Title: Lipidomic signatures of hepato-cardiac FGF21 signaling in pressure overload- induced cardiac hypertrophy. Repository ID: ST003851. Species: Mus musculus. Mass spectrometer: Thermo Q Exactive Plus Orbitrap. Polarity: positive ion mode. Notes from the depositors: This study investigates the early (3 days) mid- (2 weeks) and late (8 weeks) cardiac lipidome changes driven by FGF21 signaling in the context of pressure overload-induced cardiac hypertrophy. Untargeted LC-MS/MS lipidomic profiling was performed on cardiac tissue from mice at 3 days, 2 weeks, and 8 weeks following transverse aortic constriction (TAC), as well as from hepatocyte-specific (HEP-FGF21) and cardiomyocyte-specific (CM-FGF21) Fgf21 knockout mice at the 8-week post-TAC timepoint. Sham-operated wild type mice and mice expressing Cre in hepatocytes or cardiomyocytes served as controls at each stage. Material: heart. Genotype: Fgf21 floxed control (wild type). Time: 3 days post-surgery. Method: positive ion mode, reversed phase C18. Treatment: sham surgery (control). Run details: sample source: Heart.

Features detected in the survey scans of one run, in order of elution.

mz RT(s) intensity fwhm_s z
1125.0524 1038 1.5e5 5 1
1030.9744 1039 1.3e6 6 1
1073.0209 1039 7.8e5 7 1
993.8830 1039 2.6e5 5 1
1208.1623 1039 8.9e4 5 -
962.9116 1040 1.7e6 5 1
1004.9589 1040 6.3e5 5 1
936.8961 1040 3.9e5 5 1
1047.0051 1040 3.8e5 5 1
1067.9770 1040 1.2e5 8 -
862.8592 1041 3.7e5 7 1
1022.9482 1041 2.5e5 5 1
978.9401 1041 1.4e5 9 1
1064.9936 1041 1.1e5 5 1
996.9325 1043 3.1e5 5 1
888.8751 1043 1.4e5 4 1
1038.9793 1043 9.6e4 6 -
1054.9748 1044 9.3e4 5 -
544.3847 1044 7.8e4 114 -
1002.9431 1045 7.4e5 5 1
946.9166 1046 5.0e5 5 1
976.9274 1046 3.9e5 5 1
1028.9587 1046 3.5e5 8 1
988.9641 1046 2.3e5 5 1
998.9459 1046 1.4e5 5 -
1016.9935 1046 1.3e5 5 -
1019.9752 1046 1.2e5 13 -
1031.0101 1046 1.0e5 4 -
972.9323 1046 3.2e5 5 1
962.9481 1046 1.8e5 4 -
647.6339 1046 1.7e5 4 -
950.9118 1046 1.6e5 6 1
1014.9800 1046 9.8e4 5 1
1092.9892 1046 7.7e4 6 -
920.9010 1047 4.5e5 5 1
360.2746 1047 8.4e4 119 -
1042.9739 1048 9.3e5 6 1
1085.0218 1048 2.8e5 7 1
1113.0524 1048 2.4e5 7 1
1127.0684 1048 1.9e5 7 1
1210.1777 1048 1.1e5 5 1
1016.9582 1050 1.5e6 4 1
1059.0057 1050 5.2e5 5 1
1087.0360 1050 3.5e5 6 1
1101.0522 1050 3.3e5 6 1
1068.9897 1050 2.0e5 5 1
1111.0378 1050 8.9e4 4 -
1236.1933 1051 1.1e5 4 1
990.9425 1052 7.4e5 4 1
1032.9901 1052 2.6e5 4 1
1075.0365 1052 1.7e5 5 1
1095.0053 1052 3.0e5 3 1
964.9269 1052 1.8e5 5 1
1179.0995 1052 7.7e4 7 -
890.8899 1053 7.4e5 4 1
1121.0203 1054 1.2e5 4 1
1030.9737 1056 3.2e5 5 1
1056.9896 1056 1.2e5 6 1
1083.0053 1056 8.8e4 4 -
1004.9581 1057 1.7e5 4 1
974.9474 1057 1.6e5 5 1
1109.0212 1058 1.9e5 4 1
676.6718 1058 8.2e4 121 -
1173.0526 1059 3.1e5 4 1
948.9319 1059 1.6e5 4 1
1215.0987 1059 1.1e5 11 -
1243.1295 1059 9.3e4 18 -
1000.9630 1059 8.8e4 5 -
1277.1658 1060 5.6e5 4 1
1238.2085 1060 1.1e5 5 1
402.2846 1061 3.0e5 155 -
432.3317 1061 9.8e4 122 -
250.1435 1061 7.7e4 117 -
1044.9890 1062 8.4e5 5 1
388.2689 1062 3.7e5 157 -
1071.0049 1062 3.5e5 7 1
432.2952 1062 3.1e5 186 -
434.3108 1062 2.3e5 225 -
1269.1445 1062 2.2e5 6 -
460.3265 1062 2.1e5 233 -
1115.0670 1062 2.1e5 5 1
1087.0365 1062 1.7e5 6 1
1129.0832 1062 1.2e5 5 1
779.5927 1062 1.1e5 7 -
458.4202 1062 9.8e4 133 -
418.3159 1062 9.6e4 149 -
1291.1996 1062 8.1e4 4 -
452.3215 1062 7.9e4 118 -
665.4601 1062 7.6e4 120 -
1097.0206 1063 5.5e5 5 1
1018.9733 1063 4.2e5 5 1
1139.0685 1063 1.4e5 4 -
1061.0200 1063 1.1e5 5 -
492.3529 1063 1.0e5 149 -
1141.0828 1063 1.0e5 6 1
1113.0505 1063 9.5e4 11 1
1155.0986 1063 7.7e4 10 -
1123.0366 1064 1.7e6 3 1
1165.0847 1064 5.4e5 3 1
1193.1147 1064 4.4e5 3 1
